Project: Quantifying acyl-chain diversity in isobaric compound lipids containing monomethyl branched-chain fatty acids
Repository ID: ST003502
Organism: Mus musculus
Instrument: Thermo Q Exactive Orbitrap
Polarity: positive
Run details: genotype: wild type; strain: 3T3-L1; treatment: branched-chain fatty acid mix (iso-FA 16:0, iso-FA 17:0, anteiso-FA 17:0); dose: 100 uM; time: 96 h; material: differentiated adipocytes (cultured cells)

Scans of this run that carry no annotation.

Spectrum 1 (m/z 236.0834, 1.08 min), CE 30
"100.0425","5";
"125.8693","6";
"213.0685","6";
"219.1171","6";
"236.0828","100"

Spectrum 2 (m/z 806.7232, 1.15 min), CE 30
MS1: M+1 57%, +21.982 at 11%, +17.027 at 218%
"67.0541","46";
"68.0014","26";
"69.0700","48";
"71.0852","38";
"81.0701","32";
"83.0854","43";
"85.1015","37";
"92.0060","32";
"92.0111","100";
"95.0855","34";
"97.1014","38";
"103.0255","31";
"104.0281","30";
"109.1012","33";
"121.1014","35";
"135.1164","32";
"184.0739","71";
"535.4729","65";
"703.7321","34"

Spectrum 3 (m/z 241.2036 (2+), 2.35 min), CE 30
"58.0652","100";
"81.0696","16";
"84.0803","8";
"102.1274","5";
"123.1163","27";
"140.1427","11";
"241.2023","29";
"342.2627","63";
"343.2657","11"

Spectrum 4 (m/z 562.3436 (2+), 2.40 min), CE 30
"87.0439","34";
"89.0594","100";
"92.0098","11";
"101.0598","7";
"111.0436","10";
"115.4480","8";
"133.0857","78";
"143.5723","6";
"147.1007","7";
"155.0694","12";
"177.1108","10";
"201.7426","6";
"243.1237","8";
"272.4939","8";
"276.9251","6";
"302.5733","6";
"362.1045","7";
"509.0859","8";
"625.3594","7";
"652.2901","7";
"771.3732","8";
"855.0574","7"

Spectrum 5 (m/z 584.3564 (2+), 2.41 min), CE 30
"87.0438","22";
"89.0594","100";
"92.0108","29";
"103.0344","9";
"111.0440","10";
"133.0855","72";
"171.9309","9";
"177.1107","14";
"184.0733","13";
"214.4435","9";
"390.6040","11";
"591.9725","12";
"707.5401","13";
"773.7396","11"

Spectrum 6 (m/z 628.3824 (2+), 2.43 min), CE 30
"87.0441","24";
"89.0596","100";
"95.0487","12";
"101.5547","10";
"133.0852","91";
"155.0706","11";
"160.4178","10";
"177.1117","22";
"214.9570","10";
"827.9811","15";
"1041.8741","15"

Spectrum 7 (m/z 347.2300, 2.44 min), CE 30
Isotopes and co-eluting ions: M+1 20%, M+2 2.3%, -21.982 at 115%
"80.9475","3";
"81.0448","1";
"92.0113","2";
"333.8868","2";
"347.2315","100"

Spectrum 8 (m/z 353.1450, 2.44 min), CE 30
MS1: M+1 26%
"80.9477","4";
"84.0297","2";
"87.0436","3";
"90.9765","7";
"91.0540","6";
"92.0118","3";
"143.9202","2";
"165.8774","2";
"294.0787","4";
"339.6645","2";
"353.1445","100"

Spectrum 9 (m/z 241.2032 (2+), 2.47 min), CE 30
"58.0653","100";
"81.0697","17";
"84.0805","7";
"102.1273","6";
"123.1163","32";
"140.1431","11";
"241.2028","30";
"342.2629","63";
"343.2651","11"

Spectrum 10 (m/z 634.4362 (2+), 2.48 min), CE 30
"89.0594","100";
"100.5337","8";
"101.0593","11";
"103.0750","22";
"108.3502","10";
"133.0855","47";
"147.1014","18";
"173.7445","9";
"177.1116","8";
"355.5305","10";
"483.7817","10";
"591.1332","10";
"880.3835","10";
"1064.3026","10";
"1089.3727","10";
"1117.7356","10"

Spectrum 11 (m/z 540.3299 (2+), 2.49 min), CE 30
"79.7613","7";
"82.9596","7";
"84.2285","7";
"87.0440","25";
"89.0594","100";
"117.4042","9";
"130.7414","8";
"133.0854","56";
"137.0595","11";
"166.5213","9";
"177.1117","18";
"281.4861","8";
"345.8164","9";
"355.8868","9";
"410.7617","9";
"622.3884","12"

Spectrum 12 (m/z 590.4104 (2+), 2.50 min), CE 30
"87.0441","23";
"89.0597","100";
"92.0094","18";
"94.4993","8";
"101.0602","10";
"103.0755","25";
"131.0703","7";
"133.0853","54";
"147.1018","23";
"147.4317","7";
"149.5633","7";
"168.6044","8";
"177.1127","8";
"186.7688","7";
"191.1269","9";
"214.4822","7";
"315.8292","8";
"324.3516","7";
"385.4390","7";
"483.6876","7";
"525.5831","8";
"941.1169","10"

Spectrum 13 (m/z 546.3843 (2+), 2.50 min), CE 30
"77.9392","6";
"87.0439","18";
"89.0593","100";
"89.1020","6";
"101.0592","9";
"103.0756","32";
"133.0857","41";
"138.1584","7";
"147.1013","27";
"161.1175","10";
"191.1268","10";
"216.9222","7";
"286.2949","6";
"288.1964","7";
"333.4528","6";
"452.5493","8";
"486.0735","8";
"696.6794","7"

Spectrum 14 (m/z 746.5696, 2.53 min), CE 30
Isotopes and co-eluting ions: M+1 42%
"71.9156","65";
"89.0600","79";
"372.0350","85";
"480.9458","100"

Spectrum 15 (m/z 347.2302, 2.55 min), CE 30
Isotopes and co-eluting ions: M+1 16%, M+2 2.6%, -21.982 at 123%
"80.9477","2";
"162.0264","1";
"239.9365","1";
"329.1738","3";
"347.2319","100"

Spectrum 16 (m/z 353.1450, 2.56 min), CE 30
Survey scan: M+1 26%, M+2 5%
"67.9832","2";
"80.9476","2";
"87.0437","7";
"90.9765","3";
"91.0539","6";
"92.0115","4";
"172.9871","2";
"173.8314","2";
"178.8546","2";
"294.0798","4";
"313.0396","2";
"353.1445","100"

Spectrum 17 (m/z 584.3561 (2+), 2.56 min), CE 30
"87.0439","20";
"89.0592","100";
"92.0074","16";
"92.0127","10";
"103.0759","7";
"111.0442","8";
"120.6481","7";
"120.9167","7";
"133.0854","83";
"157.4461","7";
"175.5327","7";
"177.1124","20";
"184.0736","12";
"249.5603","8";
"400.9055","8";
"1115.4667","9"

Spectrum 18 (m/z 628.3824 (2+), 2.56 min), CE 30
"87.0440","30";
"89.0381","9";
"89.0593","100";
"92.0090","9";
"99.3905","8";
"104.1291","8";
"116.9627","8";
"133.0854","70";
"137.0589","9";
"165.9445","9";
"177.1125","15";
"187.1662","9";
"218.0866","9";
"1088.0736","11";
"1163.6815","11"

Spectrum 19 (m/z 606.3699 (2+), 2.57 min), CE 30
"87.0440","33";
"89.0593","100";
"92.0090","10";
"93.3402","6";
"103.0753","6";
"105.4089","6";
"111.0436","10";
"114.6918","6";
"133.0853","79";
"137.7528","6";
"144.0457","8";
"166.3220","6";
"175.0960","10";
"177.1124","18";
"202.3486","7";
"239.1484","7";
"355.3636","7";
"483.4455","9";
"489.6019","7";
"500.0746","8";
"780.8215","8"

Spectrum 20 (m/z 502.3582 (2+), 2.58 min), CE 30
"73.0281","9";
"87.0440","27";
"88.1119","6";
"89.0593","100";
"94.0672","5";
"101.0596","15";
"103.0748","57";
"117.0911","7";
"120.9253","6";
"131.0701","9";
"133.0856","46";
"140.5960","5";
"147.1011","44";
"161.1165","10";
"177.1108","6";
"191.1268","11";
"220.3149","6";
"279.4012","6";
"482.1689","6";
"613.0604","7";
"682.7146","7";
"696.2097","6"

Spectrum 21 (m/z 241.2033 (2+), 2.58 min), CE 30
"58.0651","100";
"81.0695","14";
"84.0805","6";
"95.0854","3";
"102.1275","13";
"123.1163","34";
"140.1428","11";
"151.0723","5";
"241.2028","34";
"342.2627","64";
"343.2654","10"

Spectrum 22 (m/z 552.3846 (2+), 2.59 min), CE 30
"81.9557","8";
"87.0440","20";
"89.0594","100";
"91.6892","9";
"92.0105","20";
"93.4028","8";
"101.0596","14";
"101.0958","10";
"103.0751","23";
"123.7830","9";
"133.0854","58";
"147.1013","25";
"158.8322","10";
"177.1116","21";
"191.1279","12";
"214.7259","10";
"231.1046","9";
"233.1379","9";
"261.0735","10";
"336.1112","10"

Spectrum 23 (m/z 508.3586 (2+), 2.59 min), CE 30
"87.0439","30";
"89.0594","100";
"101.0596","26";
"103.0754","43";
"133.0859","60";
"147.1020","36";
"177.1127","13";
"268.6332","12";
"367.8531","13";
"406.6273","12";
"469.7374","14";
"559.0253","14";
"617.3398","14";
"1000.1140","16"

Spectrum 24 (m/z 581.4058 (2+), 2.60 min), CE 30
"87.0437","28";
"89.0593","100";
"92.0062","14";
"92.0125","18";
"101.0592","13";
"103.0755","29";
"121.1406","8";
"133.0854","53";
"134.5485","7";
"147.1007","23";
"156.2641","8";
"177.1125","11";
"286.5994","9";
"900.1101","10"

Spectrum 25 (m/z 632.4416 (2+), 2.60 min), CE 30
"89.0593","100";
"101.0591","32";
"103.0380","6";
"103.0751","28";
"105.3439","6";
"116.6430","6";
"129.0904","11";
"133.0854","62";
"135.9833","7";
"147.1013","25";
"177.1117","12";
"183.2769","7";
"191.1267","14";
"372.4404","7";
"391.1203","7";
"459.3852","7";
"744.4690","8";
"1232.8104","9"

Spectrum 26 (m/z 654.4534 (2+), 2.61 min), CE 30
"90.7731","15";
"92.0094","45";
"93.0979","15";
"101.0596","42";
"103.0748","48";
"133.0856","100";
"137.5784","15";
"147.1014","27";
"170.9911","15";
"177.1129","21";
"191.1280","26";
"210.3733","18";
"264.8167","20";
"629.6366","18"

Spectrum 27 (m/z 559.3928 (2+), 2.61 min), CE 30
"87.0440","20";
"87.0619","8";
"89.0593","100";
"92.0065","12";
"92.0117","15";
"101.0593","21";
"103.0750","36";
"115.0442","6";
"129.0907","9";
"131.0703","7";
"133.0856","52";
"143.5101","7";
"147.1020","22";
"160.1062","6";
"177.1117","16";
"191.1279","15";
"272.2008","7";
"445.8064","7";
"694.7852","9";
"806.9621","8";
"925.2764","8"

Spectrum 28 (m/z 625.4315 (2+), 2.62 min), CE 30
"87.0438","26";
"89.0593","100";
"92.0106","32";
"95.6611","11";
"101.0592","20";
"103.0751","19";
"133.0856","43";
"147.1013","27";
"177.1123","15";
"289.0042","12";
"368.7890","12";
"392.3775","10";
"709.4616","12";
"1172.0508","14"

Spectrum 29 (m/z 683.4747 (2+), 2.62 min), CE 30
"101.0592","37";
"103.0750","42";
"103.7533","33";
"133.0857","100";
"147.1013","25";
"167.7822","24";
"171.3673","26";
"177.1126","29";
"179.7514","27";
"191.1285","39";
"221.0394","25";
"292.4423","27";
"306.1379","24";
"394.7821","25";
"428.7208","29";
"500.0746","28";
"530.7285","28";
"842.1607","28";
"963.9396","39";
"1095.4678","30";
"1106.0603","31";
"1154.4801","28"

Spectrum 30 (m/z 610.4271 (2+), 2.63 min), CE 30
"84.4284","11";
"87.0440","31";
"87.0619","13";
"89.0592","100";
"92.0083","26";
"92.0137","12";
"95.8104","12";
"101.0596","14";
"103.0751","48";
"124.5757","15";
"133.0855","72";
"147.1013","25";
"150.4642","15";
"164.3250","16";
"177.1116","15";
"177.9348","13";
"191.1268","16";
"193.7369","15";
"205.1427","19";
"256.0257","14";
"392.9055","15"

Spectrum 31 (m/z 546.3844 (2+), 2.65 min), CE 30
"87.0440","18";
"88.8942","5";
"89.0594","100";
"92.0090","13";
"95.2487","4";
"96.1303","4";
"101.0596","16";
"103.0750","37";
"112.1458","5";
"117.0917","7";
"133.0855","59";
"147.1012","30";
"177.1126","10";
"191.1282","8";
"225.5550","5";
"389.1902","6";
"475.0788","7";
"559.3524","5";
"732.0291","5";
"963.2966","6"

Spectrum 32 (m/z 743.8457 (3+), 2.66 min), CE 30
"154.0233","10";
"158.3435","9";
"159.1373","23";
"173.1158","11";
"177.1113","100";
"183.6492","10";
"189.1478","37";
"191.1270","63";
"192.1345","12";
"203.1640","17";
"205.1424","23";
"221.1391","20";
"235.1532","23";
"249.1693","18";
"281.9207","14";
"304.6580","15";
"371.6622","14";
"758.8738","16";
"2197.2512","23"

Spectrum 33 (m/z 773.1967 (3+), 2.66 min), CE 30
"159.1375","36";
"161.1166","18";
"173.1167","21";
"175.0958","19";
"177.1111","100";
"181.2927","12";
"188.1930","13";
"189.1477","50";
"191.1270","59";
"205.1425","22";
"235.1537","28";
"249.1698","15";
"264.3499","17";
"303.4931","16";
"2095.9841","31"

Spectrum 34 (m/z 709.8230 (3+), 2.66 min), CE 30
"147.1012","45";
"147.1105","8";
"148.6603","6";
"159.1373","20";
"161.1165","14";
"173.1172","9";
"175.0959","12";
"177.1111","100";
"178.1141","14";
"189.1475","27";
"191.1268","50";
"203.1632","19";
"204.2261","11";
"205.1425","18";
"216.5750","9";
"221.1380","15";
"235.1534","17";
"249.1684","13";
"413.4192","11"

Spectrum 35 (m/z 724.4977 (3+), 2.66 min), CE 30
"159.1376","10";
"160.4178","6";
"161.1167","9";
"164.1336","7";
"175.0992","8";
"175.1323","7";
"177.1116","100";
"179.6146","7";
"189.1488","27";
"191.1266","51";
"203.1631","19";
"205.1426","16";
"221.1370","13";
"235.1535","25";
"249.1681","8";
"279.1808","11";
"299.3672","10";
"498.2641","15"

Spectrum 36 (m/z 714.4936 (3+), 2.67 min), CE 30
"147.1010","90";
"159.1373","23";
"161.1166","14";
"173.1157","19";
"175.0968","16";
"175.1322","13";
"177.1111","100";
"189.1478","31";
"191.1272","66";
"203.1633","26";
"205.1423","31";
"219.1574","11";
"221.1377","21";
"235.1535","26";
"246.0484","10";
"249.1680","12";
"272.6996","10";
"279.1804","15";
"337.2187","14";
"453.8496","11";
"1000.0912","13";
"1483.5835","15"

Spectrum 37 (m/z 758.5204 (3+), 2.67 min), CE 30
"156.3341","8";
"159.1372","35";
"161.1164","13";
"173.1166","7";
"175.0947","10";
"177.1113","100";
"184.0726","17";
"187.1335","9";
"189.1123","8";
"189.1477","32";
"191.1270","72";
"192.1286","8";
"203.1643","21";
"205.1425","27";
"235.1523","17";
"249.1681","14";
"279.1819","11";
"307.2119","9";
"1418.5444","12";
"1549.7727","13";
"1621.3076","14";
"2148.8403","15"

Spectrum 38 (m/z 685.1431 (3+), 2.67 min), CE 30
"145.1217","72";
"147.1009","81";
"159.1378","41";
"161.1164","18";
"173.1165","10";
"175.0960","9";
"175.1321","8";
"177.1116","100";
"187.1321","11";
"189.1477","34";
"191.1270","80";
"203.1639","23";
"205.1422","21";
"219.1585","9";
"221.1377","24";
"235.1533","18";
"249.1698","15";
"279.1806","9";
"293.1954","11";
"437.6344","9";
"457.4351","9";
"1583.2933","13"

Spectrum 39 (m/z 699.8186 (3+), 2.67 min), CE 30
"145.0849","11";
"145.1222","66";
"147.1009","94";
"159.1378","41";
"161.1165","18";
"173.1163","19";
"175.1331","10";
"177.1109","100";
"178.1140","8";
"189.1477","32";
"191.1271","71";
"203.1630","25";
"205.1422","14";
"219.1585","9";
"221.1377","20";
"235.1534","27";
"249.1682","19";
"293.1951","9";
"301.5670","9";
"381.2463","12";
"436.4537","9";
"1228.7610","11"

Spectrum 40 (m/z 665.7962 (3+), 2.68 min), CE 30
"145.0850","8";
"145.1214","63";
"147.1010","64";
"148.1038","9";
"159.1372","33";
"161.1164","26";
"173.1174","12";
"175.0959","11";
"175.1328","9";
"177.0973","13";
"177.1109","100";
"189.1476","33";
"191.1272","62";
"203.1631","28";
"205.1424","28";
"221.1378","13";
"235.1533","21";
"249.1698","9";
"672.5270","9";
"685.5998","8";
"1387.1085","11";
"1856.4247","11"

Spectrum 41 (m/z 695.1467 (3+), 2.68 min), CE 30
"143.1059","11";
"145.0844","10";
"145.1216","67";
"147.1009","69";
"159.1372","27";
"161.1166","17";
"173.1156","14";
"175.0952","10";
"175.1330","9";
"177.1113","100";
"187.1332","7";
"189.1478","43";
"191.1272","58";
"203.1639","22";
"205.1424","22";
"221.1376","9";
"233.1359","6";
"235.1535","19";
"249.1684","13";
"283.1750","7";
"301.0863","6";
"461.2002","8"

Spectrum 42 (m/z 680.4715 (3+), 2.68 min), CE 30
"145.0849","16";
"145.1215","69";
"147.1010","84";
"159.1383","38";
"161.1158","12";
"173.1165","13";
"175.0958","16";
"177.1110","100";
"189.1482","36";
"191.1273","55";
"203.1641","30";
"205.1425","26";
"221.1378","19";
"235.1531","25";
"249.1685","9";
"279.1800","10";
"283.1732","8";
"597.9364","10";
"620.3616","10";
"1350.3177","11";
"1587.7391","12";
"1932.8303","12"

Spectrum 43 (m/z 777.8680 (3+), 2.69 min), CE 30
"161.1165","21";
"173.1157","8";
"175.0959","11";
"177.1110","100";
"189.1120","9";
"189.1477","32";
"191.1272","65";
"203.1631","29";
"205.1424","30";
"219.1401","8";
"221.1367","14";
"235.1534","24";
"249.1685","18";
"263.1822","8";
"272.8342","8";
"283.1715","8";
"524.9098","9";
"891.4604","9";
"1301.1207","9";
"1560.3584","10";
"1564.3395","10";
"2102.6487","11"

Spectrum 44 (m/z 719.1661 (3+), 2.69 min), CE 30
"159.1377","39";
"161.1164","20";
"173.1165","14";
"175.0959","7";
"175.1321","11";
"177.1112","100";
"187.1320","8";
"189.1480","34";
"191.1274","73";
"192.1303","7";
"203.1644","26";
"205.1425","24";
"219.1583","7";
"221.1376","16";
"235.1530","23";
"249.1682","18";
"263.1827","6";
"279.1783","13";
"293.1950","9";
"297.1900","13";
"337.2228","9";
"698.9706","7"

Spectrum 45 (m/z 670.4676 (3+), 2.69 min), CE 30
"145.0853","11";
"145.1220","78";
"147.1010","79";
"159.1374","43";
"161.1174","19";
"173.1166","19";
"175.1321","11";
"177.1116","100";
"189.1478","36";
"191.1268","81";
"203.1644","31";
"205.1427","26";
"219.1598","12";
"221.1368","15";
"235.1548","19";
"249.1683","12";
"279.1801","18";
"337.2229","11";
"1076.7909","10";
"1255.5525","12";
"1560.7990","13";
"1575.3193","12"

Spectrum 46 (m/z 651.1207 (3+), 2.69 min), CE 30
"143.1059","11";
"145.1217","87";
"147.1010","85";
"159.1377","52";
"161.1166","15";
"173.1165","17";
"177.1113","100";
"189.1476","34";
"191.1268","77";
"203.1622","35";
"205.1424","27";
"219.1586","11";
"221.1374","10";
"235.1535","29";
"247.1883","11";
"249.1688","19";
"279.1802","11";
"354.6059","10";
"476.0976","10";
"570.1983","10";
"826.3955","11";
"1605.0702","12"

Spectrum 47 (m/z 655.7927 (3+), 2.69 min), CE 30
"145.0851","12";
"145.1216","75";
"147.1010","87";
"159.1379","50";
"161.1164","20";
"173.1167","17";
"177.1112","100";
"189.1116","9";
"189.1486","39";
"191.1273","71";
"203.1643","37";
"205.1424","24";
"221.1368","17";
"235.1532","35";
"249.1696","20";
"279.1787","9";
"337.2228","9";
"354.7896","8";
"690.4604","9";
"812.0516","8";
"847.4718","9";
"1669.4612","10"

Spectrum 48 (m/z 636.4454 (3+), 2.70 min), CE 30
"133.0855","100";
"134.0886","7";
"145.0852","5";
"145.1215","33";
"146.1246","5";
"147.1011","35";
"159.1377","19";
"161.1165","8";
"173.1164","6";
"175.1312","4";
"177.1114","48";
"189.1474","16";
"191.1275","33";
"203.1643","16";
"205.1423","12";
"221.1380","6";
"234.1629","4";
"235.1531","13";
"249.1700","5";
"263.1844","4";
"393.6345","4";
"1642.4867","5"

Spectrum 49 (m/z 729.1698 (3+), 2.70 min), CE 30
"157.8253","8";
"159.1372","32";
"161.1165","17";
"173.1157","12";
"175.1322","7";
"177.1113","100";
"189.1126","8";
"189.1476","24";
"191.1272","73";
"203.1640","30";
"205.1424","28";
"219.1589","9";
"221.1368","15";
"223.3298","8";
"235.1534","19";
"249.1681","9";
"293.1945","9";
"449.3561","11";
"491.4580","10";
"544.6501","11";
"949.7575","11";
"1927.3053","16"

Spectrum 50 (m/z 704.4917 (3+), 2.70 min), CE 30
"145.1221","76";
"147.1012","100";
"159.1372","51";
"161.1167","25";
"173.1169","12";
"175.0958","12";
"177.1115","99";
"189.1119","11";
"189.1474","39";
"191.1267","78";
"203.1639","30";
"205.1436","28";
"217.1785","9";
"219.1584","12";
"221.1379","18";
"235.1536","22";
"249.1699","14";
"293.1970","9";
"323.2058","8";
"1089.1307","8";
"1476.3740","10";
"1552.2655","10"

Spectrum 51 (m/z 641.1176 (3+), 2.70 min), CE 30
"133.0855","100";
"134.0892","5";
"143.1054","5";
"145.0850","5";
"145.1215","36";
"147.1010","40";
"159.1377","22";
"161.1160","7";
"173.1158","7";
"175.0957","4";
"175.1319","5";
"177.1113","44";
"178.1148","4";
"189.1483","16";
"191.1269","34";
"203.1634","19";
"205.1425","13";
"217.1777","4";
"221.1371","5";
"235.1532","13";
"249.1689","7";
"279.1801","6"

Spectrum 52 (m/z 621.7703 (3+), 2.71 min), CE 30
"129.0905","7";
"131.0694","8";
"131.1058","10";
"133.0854","100";
"134.0886","5";
"145.1219","31";
"147.1010","33";
"159.1376","21";
"161.1165","8";
"173.1167","6";
"175.0957","4";
"177.1118","45";
"189.1478","16";
"191.1271","35";
"203.1640","11";
"205.1426","11";
"221.1378","6";
"235.1533","13";
"249.1701","8";
"297.1894","5";
"1073.1486","4";
"1160.8319","4"

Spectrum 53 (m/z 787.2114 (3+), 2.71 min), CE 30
"175.0957","12";
"175.7152","12";
"177.1109","100";
"189.1476","41";
"191.1269","100";
"203.1632","28";
"205.1426","37";
"235.1537","24";
"249.1682","27";
"279.1816","17";
"293.1949","21";
"338.6732","20";
"502.8509","20";
"539.4435","21";
"1449.9963","26";
"2170.1643","25"

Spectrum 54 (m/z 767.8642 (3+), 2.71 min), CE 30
"159.1371","59";
"161.1166","22";
"177.1114","100";
"178.1142","15";
"189.1477","35";
"190.6369","13";
"191.1267","64";
"192.1285","16";
"201.0067","15";
"203.1630","34";
"205.1414","25";
"221.1382","15";
"235.1535","34";
"269.4907","14";
"300.2475","15";
"337.2209","18";
"355.5954","16";
"443.2009","16"

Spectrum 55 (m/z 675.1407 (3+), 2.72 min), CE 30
"145.0852","12";
"145.1216","85";
"147.1011","95";
"159.1377","59";
"161.1168","32";
"173.1167","10";
"175.1320","11";
"177.1110","100";
"189.1480","39";
"191.1272","95";
"192.1309","9";
"203.1637","40";
"205.1425","32";
"219.1570","8";
"221.1380","15";
"235.1526","29";
"241.1711","8";
"249.1686","18";
"263.1840","11";
"279.1798","12";
"293.1950","9";
"1467.8816","7"

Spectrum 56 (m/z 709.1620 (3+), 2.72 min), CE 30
"147.1010","89";
"153.1005","11";
"159.1375","68";
"161.1159","21";
"173.1165","11";
"177.1111","100";
"189.1484","50";
"191.1271","81";
"193.1414","10";
"203.1638","50";
"205.1424","32";
"221.1367","16";
"235.1534","17";
"249.1683","17";
"279.1778","11";
"293.1977","13";
"306.7375","11";
"323.2064","11";
"337.2185","13";
"366.3438","11";
"739.4297","11";
"1372.3085","16"

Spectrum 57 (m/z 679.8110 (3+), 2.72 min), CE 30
"145.1217","87";
"147.1012","99";
"159.1377","64";
"161.1165","24";
"173.1155","10";
"177.1112","100";
"189.1107","15";
"189.1478","39";
"191.1270","74";
"203.1631","34";
"205.1425","29";
"219.1584","10";
"221.1381","12";
"235.1532","27";
"249.1683","24";
"293.1930","12";
"337.2234","10";
"969.6085","11";
"1384.8473","12";
"1729.5784","11";
"1855.4635","14";
"1926.5765","13"

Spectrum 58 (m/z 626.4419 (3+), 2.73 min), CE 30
"129.0904","11";
"131.0880","4";
"131.1059","14";
"133.0855","100";
"134.0886","6";
"145.1218","29";
"147.1010","35";
"159.1377","26";
"161.1165","8";
"173.1166","6";
"175.1329","5";
"177.1119","40";
"189.1476","13";
"191.1269","34";
"192.1307","4";
"203.1646","17";
"205.1425","11";
"235.1534","13";
"249.1682","8";
"1085.0182","5";
"1290.6799","5";
"1345.2467","5"

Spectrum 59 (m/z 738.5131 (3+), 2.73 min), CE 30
"159.1372","66";
"161.1165","24";
"167.5330","12";
"173.1158","13";
"175.0957","17";
"177.1114","100";
"178.2833","12";
"189.1477","28";
"191.1268","66";
"203.1635","33";
"205.1421","41";
"221.1369","19";
"235.1534","32";
"249.1683","14";
"325.2199","17";
"509.2282","22";
"610.7747","17";
"850.8625","22";
"1517.2576","22"

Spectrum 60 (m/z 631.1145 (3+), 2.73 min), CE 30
"131.0697","6";
"131.1057","12";
"133.0857","100";
"134.0886","4";
"143.1066","4";
"145.1218","38";
"147.1008","50";
"159.1374","24";
"161.1162","11";
"173.1166","6";
"175.1322","5";
"177.1115","38";
"189.1477","19";
"191.1269","38";
"203.1639","16";
"205.1422","16";
"221.1369","4";
"235.1536","9";
"249.1685","12";
"279.1798","6";
"293.1976","4";
"395.2620","3"

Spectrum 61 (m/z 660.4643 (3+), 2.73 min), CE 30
"145.0851","13";
"145.1215","90";
"147.1010","92";
"159.1378","62";
"161.1164","25";
"173.1163","14";
"175.1321","13";
"177.1111","100";
"189.1483","42";
"191.1272","77";
"203.1636","39";
"205.1425","26";
"219.1573","10";
"221.1367","12";
"235.1534","27";
"249.1683","17";
"279.1799","11";
"323.2036","12";
"351.2358","9";
"1024.8452","8";
"1534.0122","9";
"1932.6609","10"

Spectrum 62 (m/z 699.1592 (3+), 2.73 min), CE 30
"145.1220","87";
"147.1010","87";
"159.1378","61";
"161.1164","23";
"173.1165","15";
"175.1322","14";
"177.1109","83";
"189.1118","11";
"189.1476","37";
"191.1269","100";
"202.8931","10";
"203.1630","39";
"205.1425","34";
"221.1378","13";
"235.1532","25";
"249.1699","17";
"337.2218","13";
"694.1806","13";
"847.1015","13";
"1208.7526","14";
"1399.5397","14";
"1709.2095","15"

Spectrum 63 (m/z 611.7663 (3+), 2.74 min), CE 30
"129.0904","10";
"131.0694","6";
"131.1057","13";
"133.0855","100";
"134.0885","6";
"145.0851","4";
"145.1213","34";
"147.1010","43";
"159.1378","27";
"161.1158","8";
"173.1165","6";
"175.0970","5";
"177.1112","46";
"178.1153","5";
"189.1476","14";
"191.1272","36";
"203.1631","19";
"205.1425","13";
"235.1531","11";
"249.1667","9";
"860.0000","5";
"1260.4409","4"
